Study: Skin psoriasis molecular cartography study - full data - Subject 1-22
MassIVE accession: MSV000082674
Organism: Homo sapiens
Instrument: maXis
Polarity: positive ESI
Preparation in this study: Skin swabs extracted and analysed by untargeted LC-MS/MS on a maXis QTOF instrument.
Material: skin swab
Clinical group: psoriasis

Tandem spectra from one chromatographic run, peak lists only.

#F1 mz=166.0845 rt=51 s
103.0576 (6)
105.0314 (6)
120.0799 (84)
131.0504 (3)
143.9967 (4)
162.0065 (7)
166.0863 (100)

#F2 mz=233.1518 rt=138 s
154.1231 (14)
185.0791 (14)
193.0495 (13)
205.0194 (19)
209.9867 (11)
217.1290 (18)
233.1523 (100)

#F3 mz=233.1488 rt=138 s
154.1184 (16)
168.9539 (16)
179.1216 (11)
192.9401 (10)
197.1231 (12)
199.0991 (19)
233.1474 (100)

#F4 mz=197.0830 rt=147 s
97.0992 (7)
109.1014 (8)
123.0409 (11)
125.0590 (20)
140.0448 (9)
155.0713 (11)
179.0683 (16)
179.0998 (12)
180.0789 (12)
181.1296 (9)
197.0816 (100)

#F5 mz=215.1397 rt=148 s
85.0388 (12)
119.0849 (12)
137.0881 (12)
155.1102 (25)
173.1132 (9)
179.0830 (9)
198.1604 (14)
215.1413 (100)

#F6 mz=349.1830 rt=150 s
125.0550 (5)
185.0814 (11)
242.0994 (2)
243.0830 (3)
253.0840 (9)
264.2433 (2)
267.1253 (7)
284.1031 (7)
301.0542 (10)
304.9326 (6)
329.0874 (6)
331.1913 (6)
349.1840 (100)

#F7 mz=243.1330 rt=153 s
121.0671 (29)
141.0151 (21)
147.0775 (5)
161.1308 (24)
189.0979 (16)
197.1260 (66)
198.1337 (16)
225.1514 (28)
243.1365 (100)

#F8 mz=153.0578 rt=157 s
93.0316 (17)
111.0846 (10)
125.0609 (50)
153.0591 (100)

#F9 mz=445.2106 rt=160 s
113.0534 (3)
161.0112 (3)
175.0123 (3)
175.0774 (4)
217.1221 (6)
235.1334 (4)
247.1326 (12)
248.1431 (4)
251.1096 (4)
265.1430 (100)
266.1447 (18)
379.0337 (3)
390.1389 (4)
403.1740 (3)

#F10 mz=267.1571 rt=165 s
97.1000 (2)
109.0963 (1)
169.0690 (2)
183.1336 (2)
218.1194 (2)
242.0936 (3)
249.1133 (7)
265.1764 (2)
267.1564 (100)

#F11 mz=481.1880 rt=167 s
107.0470 (12)
137.0612 (100)
201.0580 (13)
210.0592 (14)
220.0348 (13)
222.0730 (16)
227.1006 (13)
237.0913 (20)
265.0857 (34)
285.1104 (44)
297.1176 (75)
315.1245 (38)
316.1274 (19)
463.1820 (13)

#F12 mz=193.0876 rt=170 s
133.0665 (31)
161.0633 (39)
162.0593 (8)
169.9747 (12)
175.0716 (11)
193.0839 (100)

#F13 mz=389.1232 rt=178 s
149.0222 (9)
179.0629 (7)
192.0463 (18)
229.0811 (23)
233.0831 (13)
255.1546 (10)
268.1493 (8)
284.2607 (9)
292.1068 (8)
302.0725 (10)
343.2241 (8)
349.1795 (10)
350.1989 (9)
389.1213 (100)

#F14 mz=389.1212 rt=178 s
128.1197 (15)
165.0921 (11)
180.0349 (11)
183.0898 (20)
232.1849 (12)
249.1222 (12)
253.0925 (14)
259.9408 (11)
279.1340 (12)
285.1057 (11)
309.1491 (15)
317.1289 (14)
363.0840 (11)
389.1202 (100)

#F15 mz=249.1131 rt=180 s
134.1044 (6)
145.0641 (10)
159.0747 (18)
161.0961 (6)
162.0703 (9)
174.9985 (9)
176.0810 (8)
189.0916 (8)
204.0899 (9)
206.0844 (7)
207.0861 (5)
208.0976 (7)
229.7426 (5)
249.1153 (100)

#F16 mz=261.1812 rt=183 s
85.0411 (34)
99.0540 (9)
127.1116 (11)
151.1147 (13)
167.0331 (8)
169.0851 (9)
189.0728 (10)
189.1022 (9)
191.1446 (9)
192.1420 (12)
209.1582 (46)
226.1538 (10)
227.1650 (100)
261.1836 (85)

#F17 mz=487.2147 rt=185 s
97.0422 (16)
140.0645 (15)
156.9951 (10)
242.9314 (13)
253.0339 (12)
266.1538 (12)
281.0916 (12)
287.0438 (11)
309.0945 (20)
323.0267 (10)
351.1163 (10)
422.1557 (11)
443.2675 (12)
487.2089 (100)

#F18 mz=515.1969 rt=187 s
151.0361 (20)
177.0524 (28)
181.0509 (25)
182.0512 (25)
199.0605 (28)
267.1519 (35)
268.1680 (37)
271.0949 (100)
273.1054 (28)
297.1070 (23)
299.0794 (19)
319.1186 (28)
343.1030 (21)
350.0547 (19)

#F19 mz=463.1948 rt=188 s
137.0631 (100)
151.0727 (24)
152.0904 (22)
205.0850 (28)
252.0656 (19)
262.0683 (17)
267.1593 (47)
271.0999 (38)
297.1136 (24)
317.1424 (25)
323.1257 (21)
327.2088 (17)
353.1384 (23)
445.1892 (19)

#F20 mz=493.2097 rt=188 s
163.0755 (100)
164.0804 (30)
170.0729 (18)
189.0963 (30)
190.0917 (24)
207.1038 (31)
219.0962 (22)
229.1589 (19)
244.2343 (18)
247.0872 (23)
317.1423 (28)
347.1415 (25)
355.1717 (21)
440.1778 (23)

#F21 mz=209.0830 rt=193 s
105.0759 (13)
138.0299 (8)
145.0309 (10)
147.0368 (8)
149.0559 (13)
163.0740 (17)
164.0458 (11)
166.0661 (12)
167.0654 (8)
176.0516 (10)
177.0582 (13)
179.0349 (10)
191.0716 (9)
209.0816 (100)

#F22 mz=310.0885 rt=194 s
97.0289 (100)
127.0375 (56)
132.1002 (51)
167.0675 (48)
182.1198 (54)
199.0847 (67)
228.0595 (45)
232.0916 (47)
237.0897 (41)
237.1587 (66)
263.1039 (74)
264.1426 (45)
275.0843 (39)
291.1146 (65)

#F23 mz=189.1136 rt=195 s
109.1027 (12)
125.0999 (14)
130.0437 (14)
143.1126 (16)
147.0449 (13)
149.0202 (12)
171.1002 (7)
172.1059 (13)
176.0487 (10)
189.1152 (100)

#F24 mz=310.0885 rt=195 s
166.1243 (71)
167.0780 (67)
191.0844 (46)
195.0769 (55)
202.0172 (53)
210.1126 (52)
219.0235 (57)
237.0948 (65)
247.0732 (95)
256.1779 (79)
275.0567 (47)
293.2126 (77)
308.1592 (49)
310.0906 (100)

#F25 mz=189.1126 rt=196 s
125.0966 (21)
126.0963 (15)
144.0995 (13)
171.1026 (16)
175.0447 (8)
189.1154 (100)

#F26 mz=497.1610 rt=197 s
110.0738 (7)
137.0562 (5)
167.0693 (8)
213.0694 (4)
253.0793 (4)
256.1608 (4)
271.1086 (11)
317.0689 (5)
317.1775 (5)
325.0963 (5)
327.0877 (6)
341.1175 (7)
357.1239 (6)
497.1644 (100)

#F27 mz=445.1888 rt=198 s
133.0660 (52)
162.0678 (52)
165.0686 (100)
167.1065 (74)
182.0533 (47)
241.1359 (73)
253.0851 (66)
281.9800 (38)
387.2606 (53)
412.2329 (49)
413.2297 (62)
443.1022 (55)
443.1445 (42)
443.2411 (40)

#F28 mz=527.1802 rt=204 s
153.0540 (4)
181.0494 (100)
183.0657 (6)
185.0817 (39)
186.0811 (6)
193.0880 (3)
199.0595 (13)
283.1772 (3)
301.1040 (3)
325.0906 (4)
326.7507 (4)
328.1245 (3)
335.2290 (3)
343.1034 (10)

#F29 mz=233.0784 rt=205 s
173.0824 (9)
175.0672 (5)
233.0796 (100)

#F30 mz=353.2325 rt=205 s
109.0651 (7)
141.0556 (9)
165.0937 (7)
181.0514 (6)
223.8038 (8)
255.1303 (10)
272.1545 (6)
292.2262 (5)
313.0616 (7)
313.1091 (6)
335.2181 (9)
351.1766 (11)
351.2107 (28)
353.2331 (100)

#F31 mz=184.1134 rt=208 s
113.9649 (44)
153.0605 (26)
156.1420 (20)
157.9710 (27)
159.9680 (23)
161.0990 (25)
165.1324 (14)
180.1210 (23)
184.1155 (100)

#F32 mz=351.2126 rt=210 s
93.0744 (32)
99.0420 (59)
214.0187 (44)
239.0919 (41)
266.1466 (44)
275.1734 (34)
293.1345 (33)
295.1605 (40)
302.0664 (30)
303.0995 (35)
308.2206 (38)
333.2008 (100)
349.0906 (36)
349.1620 (50)

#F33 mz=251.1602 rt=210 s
103.0482 (16)
123.0439 (26)
179.1441 (15)
205.1473 (7)
237.0681 (7)
251.1620 (100)

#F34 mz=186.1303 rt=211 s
114.9695 (15)
126.0287 (22)
135.9435 (18)
163.1159 (100)
164.1031 (21)
181.1228 (16)

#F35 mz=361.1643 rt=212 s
161.0598 (58)
167.0693 (63)
181.0873 (61)
189.0897 (28)
190.0924 (40)
207.0992 (22)
234.1077 (27)
235.1140 (22)
285.1108 (31)
295.0979 (20)
317.1389 (100)
318.1442 (21)
343.1587 (59)
361.1609 (83)

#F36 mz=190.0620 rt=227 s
107.0474 (11)
130.0450 (9)
147.0640 (9)
159.0564 (9)
172.0524 (8)
175.0340 (11)
176.0362 (4)
190.0645 (100)

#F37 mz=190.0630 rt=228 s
91.0501 (9)
161.0757 (18)
162.0485 (4)
166.9809 (8)
173.1330 (10)
175.0443 (9)
190.0641 (100)

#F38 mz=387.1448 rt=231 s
167.0729 (52)
195.0659 (17)
234.0702 (26)
247.0755 (18)
305.0810 (24)
309.1074 (17)
319.0993 (32)
320.0999 (24)
337.1073 (79)
339.1287 (25)
351.1198 (61)
357.1337 (21)
369.1367 (100)
387.1504 (54)

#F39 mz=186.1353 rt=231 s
76.0310 (19)
101.9868 (12)
125.0630 (12)
127.0929 (31)
135.0910 (4)
145.1035 (45)
153.1385 (13)
163.1141 (100)
181.1308 (28)

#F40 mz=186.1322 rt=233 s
127.0902 (20)
135.0830 (7)
145.1048 (23)
146.1075 (8)
163.1138 (100)
167.1124 (13)
181.1228 (41)
181.9502 (7)
182.1216 (15)
186.1295 (68)

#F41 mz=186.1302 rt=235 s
93.0378 (8)
114.0897 (9)
127.0966 (17)
145.0969 (7)
146.1026 (8)
148.0869 (8)
158.1224 (6)
163.1159 (53)
164.1236 (10)
167.1076 (3)
167.1399 (11)
181.1269 (28)
186.1313 (100)

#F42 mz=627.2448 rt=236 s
149.0561 (4)
177.0556 (12)
180.0741 (4)
181.0522 (14)
181.0825 (6)
182.0568 (5)
191.0723 (11)
192.0748 (6)
193.0845 (7)
209.0818 (100)
210.0900 (6)
357.1410 (6)
417.1730 (9)
624.0429 (4)

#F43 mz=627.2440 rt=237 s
167.0679 (7)
177.0549 (7)
181.0488 (8)
181.0863 (3)
191.0705 (13)
192.0713 (4)
209.0808 (100)
210.0826 (10)
263.0914 (6)
357.1379 (4)
385.1234 (3)
417.1534 (18)
418.1538 (10)
624.0254 (3)

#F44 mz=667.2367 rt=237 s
161.0616 (16)
167.0710 (19)
178.0544 (16)
191.0676 (17)
223.0288 (23)
239.0795 (19)
264.0962 (18)
335.2120 (27)
351.2191 (17)
429.1867 (20)
440.1335 (49)
453.1583 (21)
554.1373 (18)
667.2375 (100)

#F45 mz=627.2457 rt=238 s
137.0634 (13)
153.0902 (10)
167.0750 (8)
177.0521 (28)
181.0454 (21)
191.0685 (16)
193.0773 (7)
202.0595 (7)
209.0806 (100)
221.0817 (9)
233.0781 (10)
263.0905 (7)
274.0633 (7)
357.1349 (7)

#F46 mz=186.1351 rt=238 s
98.0430 (10)
117.9818 (10)
121.0700 (10)
161.0959 (13)
163.1160 (100)
164.1167 (8)
167.1020 (9)
181.1291 (17)
186.1322 (92)

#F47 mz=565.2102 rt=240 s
153.0557 (34)
179.0741 (52)
239.1029 (28)
267.0995 (29)
277.0894 (22)
295.1008 (39)
323.0894 (80)
324.0945 (31)
326.1013 (20)
353.1523 (19)
355.1174 (100)
356.1156 (29)
385.1328 (55)
386.1358 (19)

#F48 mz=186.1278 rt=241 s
86.0642 (8)
94.0343 (5)
99.0391 (4)
107.0568 (6)
127.0956 (15)
135.0843 (11)
157.0666 (7)
163.1138 (100)
164.1249 (10)
180.0145 (6)
181.1246 (35)
182.1228 (8)
183.1169 (5)
186.1306 (84)

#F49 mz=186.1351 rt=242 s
107.0495 (6)
127.0892 (14)
145.1052 (11)
162.9354 (4)
163.1146 (100)
163.9383 (5)
164.1214 (11)
167.1429 (7)
168.1199 (6)
179.9780 (5)
181.0976 (3)
181.1273 (39)
186.1311 (92)

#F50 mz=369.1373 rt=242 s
133.1050 (24)
166.0805 (23)
169.0761 (28)
208.0440 (19)
235.0851 (19)
264.0768 (24)
293.0869 (23)
309.1047 (35)
319.1003 (22)
337.1082 (46)
339.1276 (23)
353.2288 (19)
367.2042 (55)
369.1338 (100)

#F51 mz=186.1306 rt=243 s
93.0356 (5)
103.0625 (3)
107.0487 (4)
113.9665 (6)
121.0636 (5)
127.0983 (5)
145.1034 (10)
161.0984 (5)
163.1159 (100)
163.9355 (4)
164.1114 (7)
167.1394 (4)
181.1278 (21)
186.1314 (75)

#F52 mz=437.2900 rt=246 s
121.0273 (4)
123.0531 (4)
155.0474 (4)
211.1064 (5)
223.1011 (9)
227.1332 (4)
267.1699 (4)
285.1172 (5)
326.1078 (6)
347.1534 (4)
419.3018 (5)
435.2345 (10)
435.2765 (14)
437.2841 (100)

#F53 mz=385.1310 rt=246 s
153.0581 (100)
173.0632 (85)
179.0663 (67)
181.0543 (63)
191.1024 (54)
245.0822 (61)
246.0862 (65)
247.0728 (54)
250.0882 (55)
267.1098 (63)
278.0596 (59)
282.0873 (57)
323.0982 (55)
355.1153 (63)

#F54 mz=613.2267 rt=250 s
161.0589 (34)
167.0698 (58)
181.0508 (58)
191.0700 (100)
263.0894 (51)
294.0857 (32)
323.0910 (71)
353.1056 (65)
355.1159 (97)
385.1256 (60)
387.1464 (46)
388.1425 (32)
417.1527 (74)
418.1542 (43)

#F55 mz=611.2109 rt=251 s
153.0528 (27)
181.0547 (35)
191.0726 (50)
225.0793 (33)
323.0933 (59)
324.0969 (38)
353.1045 (44)
355.1185 (100)
356.1207 (36)
385.1295 (53)
386.1265 (24)
387.1511 (27)
417.1516 (68)
581.1984 (23)

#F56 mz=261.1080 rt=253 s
219.0970 (15)
243.1637 (16)
256.9486 (19)
258.1760 (12)
261.1071 (100)

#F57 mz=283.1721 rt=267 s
107.0484 (78)
108.0534 (39)
113.0991 (20)
184.1344 (15)
189.1256 (26)
223.0944 (24)
238.1425 (11)
239.0809 (14)
247.1299 (13)
247.1661 (15)
264.0927 (15)
275.1423 (19)
281.2138 (14)
283.1721 (100)

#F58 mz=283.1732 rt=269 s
97.1025 (9)
107.0490 (76)
121.0710 (12)
121.1038 (11)
133.0644 (13)
183.0985 (8)
189.1260 (39)
190.1328 (12)
225.0121 (8)
225.1484 (15)
226.1461 (13)
247.0375 (11)
256.0478 (8)
283.1719 (100)

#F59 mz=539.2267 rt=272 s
117.0327 (8)
131.0686 (8)
145.0279 (10)
163.0728 (8)
177.0557 (100)
193.1185 (8)
195.0658 (41)
196.0672 (9)
295.1310 (9)
312.9832 (9)
323.1312 (8)
327.1577 (15)
328.1659 (8)
537.3629 (8)

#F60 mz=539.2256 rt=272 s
102.0667 (6)
131.0521 (7)
133.0826 (7)
145.0206 (6)
177.0558 (100)
177.1073 (8)
178.0620 (12)
195.0639 (40)
196.0729 (15)
239.1485 (9)
284.1432 (7)
327.1530 (15)
537.2655 (7)
537.3362 (8)

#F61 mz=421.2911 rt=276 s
111.1190 (11)
161.0187 (12)
205.9506 (12)
208.1758 (14)
219.1190 (12)
235.1340 (12)
249.1461 (11)
317.0895 (15)
361.2325 (15)
377.2467 (16)
403.2856 (13)
419.2339 (31)
419.2765 (57)
421.2962 (100)

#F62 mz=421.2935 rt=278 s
123.0433 (6)
169.1057 (11)
183.0981 (9)
197.0847 (8)
211.0984 (5)
245.0771 (7)
257.0707 (5)
261.1501 (6)
368.0472 (5)
382.0099 (5)
404.2848 (8)
419.2526 (14)
419.2803 (25)
421.2925 (100)

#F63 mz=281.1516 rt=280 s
95.0443 (71)
107.0496 (58)
122.0691 (42)
123.0470 (54)
133.0661 (79)
137.0943 (46)
183.0819 (47)
195.0893 (50)
199.0724 (36)
211.0526 (53)
211.0737 (100)
242.1246 (39)
247.1342 (41)
279.2112 (37)

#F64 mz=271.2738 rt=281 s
149.1360 (4)
150.0308 (6)
164.1550 (5)
172.9977 (2)
188.9258 (5)
230.1366 (6)
240.2325 (81)
241.2348 (16)
245.0731 (3)
247.9982 (3)
252.2004 (6)
254.2516 (10)
271.2776 (100)

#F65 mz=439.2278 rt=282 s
95.0907 (18)
100.0473 (15)
156.1048 (20)
189.0167 (17)
210.0177 (20)
227.1333 (17)
237.1337 (16)
251.1183 (18)
338.1654 (23)
343.2654 (17)
436.9445 (19)
437.2549 (20)
437.2877 (15)
439.2340 (100)

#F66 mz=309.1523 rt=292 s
137.0617 (16)
141.0639 (14)
158.0691 (11)
162.0714 (11)
172.0808 (14)
173.1156 (13)
178.0852 (11)
187.0766 (12)
194.0716 (11)
209.0359 (13)
223.1629 (11)
269.0572 (12)
273.1620 (11)
309.1488 (100)

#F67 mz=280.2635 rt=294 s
187.0458 (6)
195.1089 (7)
197.1955 (4)
201.1003 (4)
229.0797 (8)
239.9418 (7)
248.2451 (6)
250.2471 (6)
251.2515 (5)
262.9273 (4)
278.2458 (11)
280.2662 (100)

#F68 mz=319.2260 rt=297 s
99.0706 (5)
107.0866 (9)
157.0983 (11)
191.1031 (12)
193.1255 (7)
198.1972 (7)
214.1288 (9)
236.0992 (8)
239.0869 (7)
261.0526 (5)
282.2833 (4)
299.2772 (14)
303.2868 (11)
319.2244 (100)

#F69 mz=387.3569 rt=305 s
105.0731 (5)
113.0596 (11)
119.0521 (21)
137.0617 (4)
159.0709 (4)
161.1418 (4)
162.0612 (5)
173.0569 (6)
258.0924 (6)
267.1209 (8)
268.2631 (100)
269.2668 (19)
286.0565 (5)
387.3583 (49)

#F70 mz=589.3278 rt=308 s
189.1170 (41)
227.1256 (59)
228.1273 (23)
291.1183 (18)
383.2074 (55)
397.2180 (25)
401.2168 (100)
402.2243 (21)
415.2326 (22)
433.9437 (20)
553.3009 (51)
554.3096 (33)
571.3035 (34)
589.3221 (18)

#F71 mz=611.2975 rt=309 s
109.0973 (10)
127.0739 (8)
151.0710 (9)
191.0983 (9)
211.0965 (8)
261.2025 (10)
315.1824 (10)
383.2258 (9)
402.2402 (9)
418.2330 (9)
422.9439 (10)
423.2006 (8)
437.2373 (8)
611.3039 (100)

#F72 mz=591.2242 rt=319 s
137.0591 (51)
138.0641 (10)
175.0774 (30)
189.0930 (21)
190.0267 (8)
203.1075 (14)
204.1071 (9)
205.0492 (25)
221.1138 (9)
227.1233 (11)
247.0618 (100)
248.0574 (12)
327.1647 (23)
591.2243 (14)

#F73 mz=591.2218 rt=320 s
137.0592 (48)
138.0655 (20)
157.0713 (11)
175.0849 (16)
189.0923 (47)
191.1098 (13)
203.1066 (34)
205.0480 (37)
219.1048 (13)
247.0616 (100)
248.0612 (37)
327.1633 (65)
589.4050 (14)
591.2190 (28)

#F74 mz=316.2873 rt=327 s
88.0784 (26)
125.1313 (10)
149.0617 (28)
189.1623 (10)
207.2014 (7)
245.2298 (8)
255.2285 (18)
256.0990 (11)
256.2467 (15)
259.1620 (9)
273.1190 (8)
292.8824 (5)
299.1904 (7)
316.2865 (100)

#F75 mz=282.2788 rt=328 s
95.0833 (7)
96.0865 (6)
109.1035 (8)
181.1061 (11)
185.1300 (10)
208.9811 (7)
235.2413 (8)
239.1304 (3)
282.2821 (100)

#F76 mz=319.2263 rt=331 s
93.0692 (11)
161.1367 (6)
183.0609 (6)
242.1173 (6)
245.0534 (7)
259.1194 (7)
277.9207 (9)
283.0367 (6)
297.0675 (10)
299.2595 (16)
301.1526 (8)
301.1851 (9)
301.2198 (8)
319.2236 (100)

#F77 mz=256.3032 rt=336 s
97.9900 (1)
111.1118 (1)
117.0957 (2)
125.0360 (3)
197.2039 (3)
211.1288 (2)
221.1102 (1)
240.2719 (2)
256.3011 (100)

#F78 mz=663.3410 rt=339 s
133.0730 (21)
227.1419 (15)
249.1137 (17)
363.8797 (15)
380.1915 (16)
392.2827 (13)
405.1623 (12)
471.2572 (12)
475.2372 (17)
484.3269 (14)
503.2933 (12)
645.3929 (17)
661.3452 (12)
663.3326 (100)

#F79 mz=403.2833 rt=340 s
93.0649 (18)
133.1000 (11)
191.1480 (14)
193.1531 (10)
228.0716 (14)
249.0814 (11)
281.1736 (9)
281.2448 (11)
286.0233 (13)
379.1408 (12)
383.0676 (11)
392.2502 (12)
401.2442 (12)
403.2831 (100)

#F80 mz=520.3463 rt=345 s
104.1071 (22)
124.9991 (1)
184.0745 (60)
185.0749 (3)
205.1152 (1)
258.1164 (2)
259.1699 (1)
374.2017 (2)
502.3273 (6)
503.3480 (1)
517.3425 (1)
517.3796 (4)
518.3882 (8)
520.3406 (100)

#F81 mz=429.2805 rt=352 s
107.0899 (7)
173.1365 (8)
187.0894 (9)
216.0103 (7)
267.1502 (9)
284.9961 (8)
293.2117 (8)
326.2212 (7)
329.1327 (5)
361.0392 (9)
362.2397 (9)
393.3136 (6)
411.2760 (8)
429.2812 (100)

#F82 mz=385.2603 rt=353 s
137.0578 (3)
173.0747 (6)
201.1277 (3)
233.0383 (8)
239.0738 (3)
280.1358 (3)
327.0862 (3)
327.2378 (7)
349.1462 (3)
354.1959 (3)
365.2790 (4)
366.3057 (5)
383.2519 (4)
385.2561 (100)

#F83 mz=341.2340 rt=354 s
163.0779 (10)
183.0593 (12)
203.1465 (12)
238.8421 (4)
276.3044 (8)
289.0981 (10)
297.2972 (8)
314.1675 (4)
337.1449 (10)
341.2313 (100)

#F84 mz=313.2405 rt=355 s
209.1530 (85)
241.0786 (67)
250.2202 (100)
268.9666 (36)
275.2596 (82)
279.2336 (84)
293.2560 (59)
296.3003 (92)
297.7230 (21)
297.7662 (43)

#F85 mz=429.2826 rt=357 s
125.0223 (2)
133.9711 (2)
165.0984 (2)
181.0783 (2)
203.0834 (2)
253.1676 (2)
285.1289 (2)
305.1741 (2)
333.1414 (2)
333.2010 (2)
353.2730 (1)
394.2818 (2)
427.3202 (1)
429.2824 (100)

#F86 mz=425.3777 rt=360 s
125.0932 (6)
189.1604 (4)
208.1762 (3)
251.2032 (7)
284.1860 (6)
288.0424 (5)
322.3101 (100)
323.3152 (12)
326.1755 (4)
341.2687 (3)
363.2559 (3)
405.2244 (3)
409.2571 (6)
425.3752 (10)

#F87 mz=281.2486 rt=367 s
85.0624 (65)
97.1015 (82)
110.1072 (86)
123.1145 (87)
139.1501 (92)
161.1382 (83)
179.1837 (61)
182.1152 (84)
183.1408 (56)
219.1783 (44)
235.1615 (43)
263.2412 (100)
265.2064 (47)
281.2516 (91)

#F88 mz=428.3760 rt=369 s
109.1030 (21)
137.0934 (8)
207.0537 (12)
271.2050 (9)
296.1947 (8)
309.2789 (100)
310.2821 (34)
311.2827 (14)
311.8629 (6)
385.1850 (10)
386.1811 (5)
391.1225 (8)
395.3361 (3)

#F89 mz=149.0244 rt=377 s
149.0247 (100)
149.2327 (5)

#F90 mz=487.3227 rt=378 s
99.0433 (4)
109.1027 (6)
111.0798 (4)
204.1178 (4)
209.1141 (4)
223.1710 (4)
229.2069 (5)
343.2171 (7)
353.2516 (4)
467.1519 (4)
471.3620 (4)
485.3188 (10)
485.3733 (4)
487.3264 (100)

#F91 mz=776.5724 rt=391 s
123.0775 (7)
133.0853 (21)
175.0933 (7)
177.1125 (19)
178.1132 (9)
221.1385 (13)
311.2902 (7)
313.2847 (7)
433.3015 (7)
621.3560 (7)
715.5419 (8)
759.5578 (9)
773.4391 (8)
776.5706 (100)
